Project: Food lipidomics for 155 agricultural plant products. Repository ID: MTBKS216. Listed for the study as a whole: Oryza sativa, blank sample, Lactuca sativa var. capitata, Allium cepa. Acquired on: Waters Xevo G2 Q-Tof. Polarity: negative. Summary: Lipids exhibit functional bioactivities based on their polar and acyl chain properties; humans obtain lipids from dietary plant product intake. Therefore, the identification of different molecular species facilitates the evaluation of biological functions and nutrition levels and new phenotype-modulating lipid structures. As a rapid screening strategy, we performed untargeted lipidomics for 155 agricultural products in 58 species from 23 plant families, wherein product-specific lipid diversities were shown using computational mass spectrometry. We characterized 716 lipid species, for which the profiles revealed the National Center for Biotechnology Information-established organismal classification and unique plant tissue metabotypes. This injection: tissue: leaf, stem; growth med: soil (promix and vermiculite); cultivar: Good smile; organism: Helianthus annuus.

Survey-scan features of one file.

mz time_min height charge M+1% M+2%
100.934 0.34 1.1e3 - - -
229.087 0.34 9.5e2 - - -
377.162 0.37 6.8e4 1 23 -
411.123 0.37 3.3e4 1 25 -
379.174 0.37 7.7e3 1 15 -
359.077 0.37 6.5e3 1 18 -
178.843 0.37 4.0e3 - - -
414.130 0.37 3.2e3 - - -
176.844 0.37 2.0e3 - - -
180.840 0.37 1.7e3 - - -
429.132 0.37 1.6e3 - - -
797.299 0.37 9.9e2 - - -
100.048 0.37 7.8e2 - - -
299.094 0.41 7.3e3 1 19 -
227.130 0.41 2.2e3 - - -
134.866 0.41 1.3e3 - - -
343.083 0.44 2.2e4 - - -
328.061 0.44 1.1e3 - - -
213.150 0.47 1.0e3 - - -
425.256 0.48 1.4e3 - - -
814.297 0.49 2.2e3 1 43 -
787.275 0.49 2.0e3 - - -
789.290 0.50 1.5e3 - - -
789.281 0.51 1.4e3 1 51 -
753.314 0.53 1.1e3 - - -
816.311 0.54 1.2e3 - - -
377.159 0.54 9.8e2 - - -
219.845 0.58 8.7e2 - - -
160.847 0.59 7.8e2 - - -
247.134 0.67 9.9e2 - - -
176.846 0.68 7.6e2 - - -
247.135 0.73 9.8e2 - - -
219.847 0.74 9.9e2 - - -
293.177 0.75 7.5e2 - - -
180.841 0.85 8.8e2 - - -
176.843 1.00 1.2e3 - - -
180.838 1.01 7.5e2 - - -
219.844 1.02 7.6e2 - - -
180.840 1.04 8.0e2 - - -
178.842 1.10 1.6e3 - - -
721.366 1.24 1.6e3 1 46 -
675.360 1.26 8.9e2 - - -
178.841 1.30 1.1e3 - - -
178.841 1.37 1.2e3 - - -
219.847 1.39 8.3e2 - - -
176.845 1.41 7.7e2 - - -
317.214 1.44 1.2e3 - - -
453.322 1.49 2.6e3 - - -
158.976 1.49 8.0e2 - - -
576.307 1.50 1.6e3 - - -
100.934 1.50 8.1e2 - - -
549.281 1.51 3.3e3 - - -
638.176 1.51 8.7e2 1 55 -
550.288 1.56 1.2e3 - - -
549.285 1.59 4.3e3 - - -
551.281 1.59 1.6e3 - - -
559.314 1.60 1.6e4 1 31 7
513.308 1.60 5.0e3 1 33 -
409.297 1.60 2.2e3 1 26 -
576.303 1.60 1.9e3 1 36 14
277.218 1.60 1.6e3 - - -
483.278 1.60 8.7e2 - - -
178.843 1.66 1.6e3 - - -
100.933 1.66 8.1e2 - - -
423.276 1.72 8.3e2 - - -
476.279 1.73 9.1e2 - - -
180.842 1.76 9.2e2 - - -
485.284 1.80 1.8e4 1 34 8
219.849 1.82 9.0e2 - - -
487.296 1.83 8.8e2 - - -
423.312 1.84 4.4e3 1 32 -
365.270 1.89 2.8e3 - - -
561.328 1.89 2.3e3 1 25 -
221.841 1.90 7.8e2 - - -
540.331 1.91 8.0e2 - - -
180.838 1.94 7.7e2 - - -
452.281 1.94 1.4e3 - - -
500.321 2.06 1.3e3 - - -
437.327 2.07 1.3e4 1 32 5
915.502 2.08 9.6e2 1 49 -
158.976 2.08 9.1e2 - - -
500.329 2.09 8.7e2 - - -
176.843 2.10 1.0e3 - - -
379.287 2.12 2.0e3 - - -
180.839 2.12 7.9e2 - - -
837.503 2.14 7.6e2 1 47 -
493.293 2.16 9.5e2 - - -
610.374 2.17 8.9e3 1 32 7
550.353 2.17 1.3e3 - - -
399.255 2.22 1.1e4 1 29 -
180.839 2.22 1.0e3 - - -
435.312 2.23 7.9e2 - - -
407.281 2.24 3.3e3 1 34 -
813.476 2.24 8.0e2 1 40 -
219.845 2.28 8.7e2 - - -
395.310 2.31 9.0e2 - - -
456.297 2.31 8.2e2 1 36 -
770.438 2.33 1.4e3 1 73 -
753.443 2.34 5.7e3 1 46 13
743.415 2.34 1.9e3 1 51 39
